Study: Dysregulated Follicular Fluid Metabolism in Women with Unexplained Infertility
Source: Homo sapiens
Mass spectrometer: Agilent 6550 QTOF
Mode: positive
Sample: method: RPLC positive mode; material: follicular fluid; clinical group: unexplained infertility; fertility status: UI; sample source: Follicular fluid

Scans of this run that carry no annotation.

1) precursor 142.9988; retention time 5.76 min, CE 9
#1 128.061 900
#2 125.065 139
#3 115.072 229
#4 115.052 250
#5 114.983 350
#6 103.052 999
#7 103.018 446
#8 100.993 114

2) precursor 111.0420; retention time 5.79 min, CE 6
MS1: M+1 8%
#1 111.451 10
#2 111.078 81
#3 111.042 999
#4 111.022 14

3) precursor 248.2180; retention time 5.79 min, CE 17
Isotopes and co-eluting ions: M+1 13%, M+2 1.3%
#1 107.087 33
#2 106.085 999

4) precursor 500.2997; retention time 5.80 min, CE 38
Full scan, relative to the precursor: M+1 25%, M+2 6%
#1 481.229 98
#2 401.257 175
#3 401.188 239
#4 352.109 121
#5 328.169 247
#6 319.090 277
#7 306.160 138
#8 305.095 213
#9 291.053 285
#10 287.951 116
#11 287.148 105
#12 203.137 259
#13 198.143 259
#14 168.022 224
#15 164.917 221
#16 151.108 201
#17 151.096 133
#18 151.070 370
#19 145.046 301
#20 131.069 406
#21 129.051 366
#22 128.104 183
#23 125.061 158
#24 124.109 179
#25 123.113 285
#26 111.040 198
#27 102.091 999
#28 100.074 783

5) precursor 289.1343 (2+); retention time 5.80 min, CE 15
#1 535.223 61
#2 534.219 299
#3 503.177 167
#4 488.158 52
#5 305.121 62
#6 289.134 999
#7 287.214 924
#8 280.620 76
#9 277.081 62
#10 273.615 117
#11 265.591 59
#12 258.096 85
#13 251.100 86
#14 250.578 51
#15 249.084 62
#16 241.060 74
#17 224.078 73
#18 220.158 190
#19 219.154 306
#20 218.150 174
#21 176.112 65
#22 175.107 87
#23 174.095 142
#24 160.563 73
#25 147.096 52
#26 123.115 59
#27 106.085 57
#28 102.090 55

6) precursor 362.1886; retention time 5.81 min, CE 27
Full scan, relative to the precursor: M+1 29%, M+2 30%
#1 211.107 30
#2 151.049 123
#3 146.113 31
#4 143.080 32
#5 133.084 189
#6 109.020 41
#7 108.026 42
#8 107.024 999
#9 106.947 56
#10 102.088 39

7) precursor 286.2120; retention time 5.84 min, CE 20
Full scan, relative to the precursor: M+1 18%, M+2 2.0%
#1 286.211 777
#2 219.155 30
#3 218.150 999
#4 216.134 144
#5 189.124 57
#6 175.109 149
#7 173.092 78
#8 159.078 69
#9 145.061 34

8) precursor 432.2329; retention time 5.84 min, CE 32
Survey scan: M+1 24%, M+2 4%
#1 430.239 37
#2 347.083 39
#3 159.080 37
#4 129.052 32
#5 122.066 81
#6 121.062 419
#7 120.050 40
#8 115.071 52
#9 115.054 78
#10 106.073 69
#11 105.068 999

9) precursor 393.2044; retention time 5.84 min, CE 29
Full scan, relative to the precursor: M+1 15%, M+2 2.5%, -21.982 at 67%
#1 393.203 999
#2 279.166 8
#3 207.093 9
#4 190.096 8

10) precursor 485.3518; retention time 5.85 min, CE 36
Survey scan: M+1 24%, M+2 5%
#1 485.350 46
#2 385.266 34
#3 302.190 37
#4 202.105 87
#5 185.171 40
#6 184.166 173
#7 128.103 47
#8 123.115 95
#9 103.092 43
#10 102.089 999

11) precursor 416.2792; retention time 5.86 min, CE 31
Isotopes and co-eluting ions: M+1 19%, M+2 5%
#1 383.195 229
#2 367.171 312
#3 335.202 189
#4 331.115 193
#5 319.110 255
#6 307.093 224
#7 282.125 400
#8 279.090 189
#9 275.055 202
#10 252.074 224
#11 240.843 326
#12 239.130 237
#13 208.122 254
#14 190.842 373
#15 187.035 204
#16 168.135 484
#17 159.062 609
#18 151.091 582
#19 133.083 395
#20 129.053 250
#21 123.113 314
#22 123.078 325
#23 121.062 216
#24 119.084 999
#25 115.057 217
#26 105.068 994
#27 102.087 246
#28 101.055 197

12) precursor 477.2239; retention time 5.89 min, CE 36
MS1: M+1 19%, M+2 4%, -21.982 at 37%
#1 477.224 999
#2 475.220 19
#3 389.389 5
#4 299.113 23
#5 284.118 17
#6 283.114 29
#7 226.089 20
#8 212.064 10
#9 208.168 16
#10 136.049 29
#11 111.040 17
#12 100.098 45

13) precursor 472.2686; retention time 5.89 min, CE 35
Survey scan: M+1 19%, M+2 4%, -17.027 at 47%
#1 370.213 522
#2 317.081 126
#3 310.103 259
#4 283.055 217
#5 261.125 170
#6 238.847 94
#7 231.117 75
#8 215.099 350
#9 176.097 160
#10 173.075 409
#11 168.135 265
#12 155.072 71
#13 151.095 345
#14 137.059 231
#15 134.087 75
#16 133.083 999
#17 131.067 235
#18 129.053 484
#19 127.035 259
#20 126.060 210
#21 125.057 485
#22 123.045 340
#23 112.045 116
#24 111.077 75
#25 111.042 915
#26 107.069 205
#27 103.037 166

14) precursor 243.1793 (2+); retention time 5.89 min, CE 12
#1 345.233 207
#2 324.210 70
#3 302.190 242
#4 245.124 48
#5 243.179 556
#6 212.999 34
#7 203.113 35
#8 202.104 340
#9 193.638 103
#10 193.135 680
#11 184.165 43
#12 183.905 45
#13 175.085 34
#14 173.116 45
#15 164.606 55
#16 155.077 58
#17 148.107 41
#18 143.992 50
#19 142.998 116
#20 139.055 38
#21 138.986 58
#22 128.105 33
#23 127.021 339
#24 126.124 49
#25 124.119 37
#26 123.114 668
#27 107.083 51
#28 102.089 999

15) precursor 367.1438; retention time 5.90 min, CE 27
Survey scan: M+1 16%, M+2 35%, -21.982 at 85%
#1 367.143 999
#2 335.043 60
#3 334.096 50
#4 333.032 40
#5 332.171 48
#6 331.165 92
#7 320.075 51
#8 318.063 60
#9 307.076 39
#10 304.086 60
#11 293.063 57
#12 292.092 40
#13 287.142 39
#14 261.082 43
#15 256.091 44
#16 239.100 61
#17 229.025 49
#18 215.082 48
#19 209.113 60
#20 184.038 139
#21 166.028 67
#22 165.007 45
#23 152.069 343
#24 122.058 235
#25 109.023 46
#26 108.944 64
#27 106.946 91
#28 105.067 43

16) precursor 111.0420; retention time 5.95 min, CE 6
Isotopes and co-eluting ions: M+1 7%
#1 111.077 80
#2 111.042 999

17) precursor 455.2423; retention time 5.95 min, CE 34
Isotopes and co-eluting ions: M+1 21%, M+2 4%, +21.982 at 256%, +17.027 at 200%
#1 453.311 226
#2 441.260 525
#3 436.067 144
#4 408.144 144
#5 398.174 364
#6 394.228 144
#7 391.205 230
#8 358.127 314
#9 333.124 165
#10 311.103 481
#11 282.083 493
#12 265.107 135
#13 253.189 269
#14 222.916 999
#15 209.042 343
#16 198.131 761
#17 191.066 231
#18 175.113 390
#19 173.075 130
#20 166.042 740
#21 155.060 484
#22 152.078 372
#23 142.120 186
#24 136.037 183
#25 133.084 322
#26 131.067 283
#27 111.043 541
#28 102.090 483

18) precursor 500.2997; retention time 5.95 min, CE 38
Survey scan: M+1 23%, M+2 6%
#1 482.133 384
#2 441.231 154
#3 425.152 448
#4 405.150 67
#5 401.962 55
#6 401.257 240
#7 361.219 75
#8 354.801 203
#9 350.237 88
#10 338.707 435
#11 335.113 121
#12 322.109 215
#13 313.233 238
#14 307.117 94
#15 297.160 333
#16 283.090 75
#17 222.142 157
#18 211.071 229
#19 168.069 309
#20 163.030 84
#21 142.119 345
#22 133.101 398
#23 118.084 208
#24 109.067 87
#25 106.062 405
#26 102.090 999
#27 100.045 442

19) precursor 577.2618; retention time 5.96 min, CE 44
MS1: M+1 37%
#1 577.260 999
#2 548.234 380
#3 546.218 464
#4 534.219 425
#5 532.210 233
#6 531.200 184
#7 516.177 211
#8 500.175 187
#9 351.168 160
#10 349.143 157
#11 337.152 204
#12 336.156 194
#13 335.134 811
#14 334.127 485
#15 333.121 378
#16 320.123 321
#17 319.139 197
#18 319.103 615
#19 303.106 543
#20 294.108 408
#21 293.092 243
#22 292.091 288
#23 279.143 143
#24 251.100 162
#25 233.048 142
#26 227.101 215
#27 183.075 197
#28 164.917 149

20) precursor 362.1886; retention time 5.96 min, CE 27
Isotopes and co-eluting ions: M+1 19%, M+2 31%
#1 362.193 216
#2 360.227 185
#3 356.140 191
#4 354.146 267
#5 353.140 256
#6 287.114 512
#7 279.107 259
#8 268.100 289
#9 256.064 258
#10 224.145 250
#11 223.067 181
#12 204.087 191
#13 201.019 227
#14 194.078 199
#15 186.823 428
#16 167.104 230
#17 167.060 365
#18 159.062 207
#19 151.072 211
#20 151.049 679
#21 130.062 193
#22 124.081 280
#23 109.064 223
#24 108.035 199
#25 108.026 314
#26 107.022 999
#27 106.946 232
#28 103.092 162

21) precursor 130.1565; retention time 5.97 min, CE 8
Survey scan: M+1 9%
#1 130.156 999
#2 112.967 7
#3 103.051 21

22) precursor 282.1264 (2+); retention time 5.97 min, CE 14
#1 503.182 252
#2 284.108 174
#3 282.127 999
#4 274.112 407
#5 273.613 874
#6 267.615 110
#7 267.063 124
#8 264.212 120
#9 259.612 147
#10 258.591 225
#11 258.090 463
#12 250.582 241
#13 239.101 220
#14 239.066 214
#15 227.101 365
#16 225.086 285
#17 224.078 128
#18 221.060 168
#19 213.085 226
#20 211.072 187
#21 209.088 107
#22 177.085 180
#23 168.069 210
#24 121.098 187
#25 120.049 282
#26 119.047 825
#27 111.040 137
#28 100.073 124

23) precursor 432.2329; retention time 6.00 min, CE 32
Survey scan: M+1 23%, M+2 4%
#1 217.122 146
#2 216.119 586
#3 159.061 321
#4 157.045 34
#5 128.098 38
#6 123.115 221
#7 122.066 103
#8 121.063 428
#9 115.036 291
#10 111.042 67
#11 108.944 35
#12 106.072 30
#13 105.069 999
#14 102.090 141

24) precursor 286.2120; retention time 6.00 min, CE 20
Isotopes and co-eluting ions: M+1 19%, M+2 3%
#1 286.214 822
#2 219.154 76
#3 218.149 999
#4 216.134 88
#5 175.108 118
#6 173.094 126
#7 159.075 87
#8 158.093 34
#9 145.062 115
#10 131.044 33
#11 128.058 37

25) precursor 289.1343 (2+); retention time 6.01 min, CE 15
#1 535.221 68
#2 534.218 224
#3 504.173 67
#4 503.194 64
#5 503.177 95
#6 493.213 41
#7 398.145 42
#8 366.101 41
#9 294.106 47
#10 289.135 999
#11 287.214 225
#12 274.624 47
#13 273.612 113
#14 265.612 43
#15 250.091 50
#16 225.085 43
#17 219.152 54
#18 213.087 92
#19 211.073 45
#20 199.071 55
#21 181.979 54
#22 174.067 54
#23 167.561 48
#24 167.062 76
#25 165.051 40
#26 158.966 58
#27 144.053 70
#28 125.093 60

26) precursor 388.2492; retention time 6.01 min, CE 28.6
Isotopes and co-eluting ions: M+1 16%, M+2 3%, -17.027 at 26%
#1 223.112 35
#2 222.108 40
#3 119.047 40
#4 106.070 60
#5 105.068 999

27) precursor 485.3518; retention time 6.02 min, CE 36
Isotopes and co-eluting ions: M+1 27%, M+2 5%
#1 485.350 91
#2 385.262 36
#3 345.237 34
#4 302.190 57
#5 291.095 32
#6 219.131 46
#7 202.103 102
#8 184.166 141
#9 182.112 58
#10 128.104 104
#11 123.114 186
#12 119.082 30
#13 112.037 35
#14 103.099 38
#15 102.089 999

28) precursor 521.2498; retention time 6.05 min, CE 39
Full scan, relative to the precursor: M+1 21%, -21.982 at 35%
#1 521.249 999
#2 473.173 8
#3 473.103 8
#4 445.117 8
#5 430.124 10
#6 385.265 17
#7 385.058 9
#8 356.177 11
#9 345.234 21
#10 342.135 9
#11 310.097 9
#12 302.191 16
#13 267.091 8
#14 261.111 8
#15 254.067 8
#16 234.060 8
#17 233.054 11
#18 225.084 6
#19 184.167 9
#20 184.071 7
#21 145.044 6
#22 125.060 8
#23 123.114 12
#24 113.094 13
#25 109.060 10
#26 104.103 9
#27 103.018 9
#28 102.089 92

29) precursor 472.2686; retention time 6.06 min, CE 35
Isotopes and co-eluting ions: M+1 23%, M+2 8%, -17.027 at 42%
#1 470.298 227
#2 436.300 284
#3 367.151 165
#4 321.097 186
#5 312.118 172
#6 311.105 999
#7 310.099 359
#8 287.148 255
#9 281.101 149
#10 276.843 248
#11 267.086 272
#12 177.108 304
#13 170.110 306
#14 156.072 387
#15 155.072 515
#16 151.094 469
#17 143.067 316
#18 133.096 647
#19 133.085 919
#20 127.053 272
#21 121.059 559
#22 118.054 185
#23 111.040 327
#24 108.048 162
#25 103.036 146
#26 102.087 402
#27 100.073 293
#28 100.046 522

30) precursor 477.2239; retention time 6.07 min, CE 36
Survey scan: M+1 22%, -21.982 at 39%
#1 477.223 999
#2 475.200 114
#3 330.108 41
#4 327.177 41
#5 314.236 42
#6 313.153 58
#7 312.150 48
#8 311.144 148
#9 300.109 40
#10 298.130 40
#11 295.134 44
#12 284.117 75
#13 283.116 117
#14 270.071 33
#15 269.184 54
#16 249.020 39
#17 217.064 38
#18 209.115 92
#19 207.118 42
#20 181.058 54
#21 166.095 48
#22 143.043 43
#23 137.093 54
#24 107.083 38
#25 107.048 55
#26 105.070 34
#27 101.101 191
#28 100.098 633
